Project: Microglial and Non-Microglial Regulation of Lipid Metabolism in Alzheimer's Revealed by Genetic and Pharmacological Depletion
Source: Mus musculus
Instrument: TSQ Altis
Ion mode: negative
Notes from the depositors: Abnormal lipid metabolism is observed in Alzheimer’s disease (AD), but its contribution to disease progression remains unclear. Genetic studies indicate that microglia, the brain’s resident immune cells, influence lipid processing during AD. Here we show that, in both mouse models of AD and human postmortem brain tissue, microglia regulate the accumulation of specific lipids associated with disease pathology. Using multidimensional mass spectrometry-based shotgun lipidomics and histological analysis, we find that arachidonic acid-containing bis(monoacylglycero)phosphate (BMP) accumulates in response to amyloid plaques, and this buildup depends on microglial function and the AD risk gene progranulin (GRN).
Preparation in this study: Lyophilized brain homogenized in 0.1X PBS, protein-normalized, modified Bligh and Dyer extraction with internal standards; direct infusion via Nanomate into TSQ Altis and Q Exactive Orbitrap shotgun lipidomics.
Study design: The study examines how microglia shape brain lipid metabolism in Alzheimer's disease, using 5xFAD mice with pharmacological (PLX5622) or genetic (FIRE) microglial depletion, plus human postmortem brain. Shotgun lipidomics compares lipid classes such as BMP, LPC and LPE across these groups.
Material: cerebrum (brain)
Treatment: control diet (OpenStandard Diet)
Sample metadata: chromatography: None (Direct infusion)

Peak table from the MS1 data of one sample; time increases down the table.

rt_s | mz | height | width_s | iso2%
6 | 683.9 | 8.2e3 | 6 | -
6 | 697.9 | 7.5e3 | 6 | -
6 | 588.7 | 6.1e3 | 5 | -
7 | 762.8 | 2.3e4 | 8 | -
7 | 884.3 | 2.2e4 | 7 | -
7 | 903.2 | 1.5e4 | 11 | -
7 | 714.4 | 1.2e4 | 6 | -
7 | 953.9 | 1.2e4 | 4 | -
7 | 706.1 | 1.1e4 | 5 | -
7 | 675.6 | 1.1e4 | 5 | -
7 | 869.6 | 1.0e4 | 9 | -
7 | 850.4 | 8.0e3 | 9 | -
7 | 565.8 | 6.8e3 | 9 | -
7 | 556.2 | 6.3e3 | 5 | -
7 | 582.5 | 4.0e3 | 5 | -
8 | 788.4 | 2.1e4 | 9 | -
8 | 878.4 | 2.0e4 | 8 | -
8 | 783.1 | 1.7e4 | 7 | -
8 | 845.2 | 1.6e4 | 8 | -
8 | 635.3 | 1.4e4 | 7 | -
8 | 996.0 | 1.4e4 | 12 | -
8 | 875.3 | 1.4e4 | 12 | -
8 | 859.2 | 1.2e4 | 5 | -
8 | 738.4 | 1.1e4 | 6 | -
8 | 753.2 | 1.1e4 | 9 | -
8 | 745.7 | 1.1e4 | 8 | -
8 | 655.6 | 1.0e4 | 5 | -
8 | 667.6 | 1.0e4 | 9 | -
8 | 547.1 | 9.5e3 | 9 | -
8 | 544.5 | 7.2e3 | 5 | -
8 | 570.4 | 6.1e3 | 5 | -
8 | 590.2 | 3.2e3 | 6 | -
9 | 906.9 | 2.2e4 | 8 | -
9 | 790.2 | 1.9e4 | 6 | -
9 | 996.4 | 1.7e4 | 6 | -
9 | 676.9 | 1.6e4 | 4 | -
9 | 734.2 | 1.5e4 | 9 | -
9 | 722.2 | 1.5e4 | 8 | -
9 | 597.1 | 1.3e4 | 11 | -
9 | 735.2 | 1.3e4 | 6 | -
9 | 538.2 | 1.0e4 | 7 | -
9 | 572.0 | 1.0e4 | 9 | -
9 | 518.2 | 9.9e3 | 7 | -
9 | 949.8 | 9.9e3 | 8 | -
9 | 670.3 | 9.8e3 | 4 | -
9 | 741.9 | 7.1e3 | 8 | -
9 | 706.7 | 6.9e3 | 5 | -
10 | 930.9 | 2.2e4 | 8 | -
10 | 914.6 | 2.1e4 | 9 | -
10 | 956.7 | 2.0e4 | 9 | -
10 | 769.0 | 1.9e4 | 6 | -
10 | 615.0 | 1.7e4 | 9 | -
10 | 962.2 | 1.4e4 | 5 | -
10 | 727.7 | 1.4e4 | 12 | -
10 | 585.1 | 1.3e4 | 9 | -
10 | 654.2 | 1.2e4 | 6 | -
10 | 732.0 | 1.1e4 | 10 | -
10 | 632.6 | 7.8e3 | 14 | -
10 | 912.2 | 7.7e3 | 7 | -
10 | 529.7 | 5.7e3 | 6 | -
11 | 943.3 | 2.6e4 | 5 | -
11 | 601.1 | 2.2e4 | 3 | -
11 | 980.7 | 1.8e4 | 5 | -
11 | 560.8 | 1.4e4 | 15 | -
11 | 771.1 | 1.3e4 | 7 | -
11 | 642.2 | 1.2e4 | 5 | -
11 | 509.4 | 1.1e4 | 7 | -
11 | 630.9 | 1.1e4 | 7 | -
11 | 971.5 | 1.0e4 | 8 | -
11 | 757.1 | 9.4e3 | 14 | -
11 | 620.6 | 8.8e3 | 9 | -
11 | 546.0 | 4.2e3 | 6 | -
12 | 755.3 | 1.9e4 | 5 | -
12 | 729.1 | 1.7e4 | 15 | -
12 | 553.2 | 1.6e4 | 4 | -
12 | 655.2 | 1.3e4 | 2 | -
12 | 910.0 | 1.3e4 | 6 | -
12 | 979.5 | 1.3e4 | 6 | -
12 | 515.3 | 1.2e4 | 7 | -
12 | 994.4 | 1.2e4 | 13 | -
12 | 793.8 | 1.2e4 | 7 | -
12 | 758.4 | 1.2e4 | 6 | -
12 | 877.9 | 1.1e4 | 7 | -
12 | 550.2 | 1.0e4 | 9 | -
12 | 627.7 | 7.8e3 | 7 | -
13 | 957.4 | 2.3e4 | 5 | -
13 | 780.5 | 2.0e4 | 15 | -
13 | 724.7 | 1.5e4 | 5 | -
13 | 787.5 | 1.4e4 | 11 | -
13 | 665.5 | 1.4e4 | 5 | -
13 | 563.0 | 1.2e4 | 10 | -
13 | 510.1 | 1.1e4 | 11 | -
13 | 608.0 | 1.1e4 | 12 | -
13 | 651.4 | 1.1e4 | 7 | -
14 | 840.8 | 3.2e4 | 4 | -
14 | 874.3 | 2.9e4 | 8 | -
14 | 807.7 | 2.5e4 | 4 | -
14 | 746.4 | 2.2e4 | 6 | -
14 | 751.0 | 2.0e4 | 17 | -
14 | 764.2 | 2.0e4 | 18 | -
14 | 603.3 | 1.7e4 | 8 | -
14 | 697.1 | 1.7e4 | 8 | -
14 | 839.2 | 1.6e4 | 7 | -
14 | 652.3 | 1.4e4 | 13 | -
14 | 855.8 | 1.3e4 | 7 | -
14 | 714.0 | 1.2e4 | 5 | -
14 | 711.0 | 8.0e3 | 7 | -
15 | 916.2 | 2.7e4 | 6 | -
15 | 896.8 | 2.2e4 | 11 | -
15 | 733.6 | 2.0e4 | 8 | -
15 | 525.1 | 1.8e4 | 11 | -
15 | 977.2 | 1.6e4 | 7 | -
15 | 502.9 | 1.2e4 | 4 | -
15 | 568.8 | 9.0e3 | 16 | -
15 | 647.6 | 8.6e3 | 5 | -
15 | 539.9 | 5.0e3 | 7 | -
16 | 516.3 | 2.1e4 | 7 | -
16 | 987.2 | 1.9e4 | 7 | -
16 | 915.5 | 1.9e4 | 7 | -
16 | 909.1 | 1.7e4 | 7 | -
16 | 534.2 | 1.6e4 | 5 | -
16 | 950.9 | 1.4e4 | 8 | -
16 | 733.3 | 1.4e4 | 10 | -
16 | 821.7 | 1.4e4 | 6 | -
16 | 544.3 | 1.2e4 | 7 | -
16 | 743.7 | 1.2e4 | 5 | -
17 | 747.3 | 3.9e4 | 3 | -
17 | 691.3 | 3.3e4 | 12 | -
17 | 816.1 | 2.7e4 | 4 | -
17 | 906.6 | 2.6e4 | 8 | -
17 | 771.5 | 2.5e4 | 4 | -
17 | 864.2 | 2.3e4 | 7 | -
17 | 967.6 | 2.0e4 | 11 | -
17 | 658.3 | 1.8e4 | 5 | -
17 | 932.6 | 1.7e4 | 4 | -
17 | 970.9 | 1.6e4 | 9 | -
17 | 694.9 | 1.5e4 | 9 | -
17 | 830.7 | 1.3e4 | 8 | -
17 | 669.1 | 1.2e4 | 20 | -
17 | 688.9 | 1.2e4 | 6 | -
17 | 704.5 | 1.2e4 | 10 | -
17 | 560.1 | 9.2e3 | 13 | -
17 | 599.5 | 8.8e3 | 11 | -
17 | 514.7 | 7.5e3 | 6 | -
18 | 808.2 | 2.5e4 | 7 | -
18 | 999.5 | 1.9e4 | 12 | -
18 | 952.1 | 1.9e4 | 6 | -
18 | 904.4 | 1.8e4 | 8 | -
18 | 965.8 | 1.6e4 | 14 | -
18 | 756.4 | 1.5e4 | 15 | -
18 | 541.2 | 1.4e4 | 6 | -
18 | 664.3 | 1.0e4 | 5 | -
19 | 861.7 | 3.0e4 | 9 | -
19 | 827.1 | 2.6e4 | 7 | -
19 | 779.9 | 1.8e4 | 6 | -
19 | 630.9 | 1.1e4 | 7 | -
20 | 805.3 | 2.8e4 | 8 | -
20 | 933.1 | 2.2e4 | 11 | -
20 | 870.7 | 2.1e4 | 8 | -
20 | 898.8 | 1.7e4 | 10 | -
20 | 770.2 | 1.6e4 | 8 | -
20 | 622.0 | 1.6e4 | 5 | -
20 | 561.8 | 1.4e4 | 8 | -
21 | 885.2 | 3.6e4 | 10 | -
21 | 869.1 | 2.9e4 | 13 | -
21 | 660.5 | 2.6e4 | 4 | -
21 | 992.6 | 2.4e4 | 16 | -
21 | 775.2 | 2.4e4 | 16 | -
21 | 850.9 | 2.2e4 | 9 | -
21 | 927.7 | 1.8e4 | 7 | -
21 | 920.4 | 1.7e4 | 13 | -
22 | 968.8 | 2.9e4 | 9 | -
22 | 796.1 | 2.6e4 | 11 | -
22 | 973.1 | 2.5e4 | 17 | -
22 | 967.2 | 2.0e4 | 10 | -
22 | 628.2 | 1.8e4 | 9 | -
22 | 725.2 | 1.7e4 | 14 | -
23 | 807.3 | 4.3e4 | 7 | -
23 | 941.9 | 4.1e4 | 23 | -
23 | 743.3 | 3.6e4 | 11 | -
23 | 782.2 | 3.1e4 | 5 | -
23 | 717.3 | 3.0e4 | 5 | -
23 | 629.0 | 3.0e4 | 7 | -
23 | 994.8 | 2.9e4 | 8 | -
23 | 905.5 | 2.8e4 | 6 | -
23 | 985.4 | 2.6e4 | 12 | -
23 | 897.6 | 2.6e4 | 4 | -
23 | 581.1 | 2.3e4 | 6 | -
23 | 937.9 | 2.0e4 | 6 | -
24 | 832.7 | 4.6e4 | 6 | -
24 | 921.3 | 4.6e4 | 7 | -
24 | 876.8 | 3.6e4 | 12 | -
24 | 849.4 | 3.4e4 | 5 | -
24 | 938.6 | 3.3e4 | 4 | -
24 | 785.8 | 3.2e4 | 8 | -
24 | 646.3 | 3.2e4 | 5 | -
24 | 914.6 | 3.1e4 | 12 | -
24 | 966.7 | 3.0e4 | 10 | -
24 | 522.6 | 3.0e4 | 7 | -
24 | 692.7 | 2.6e4 | 8 | -
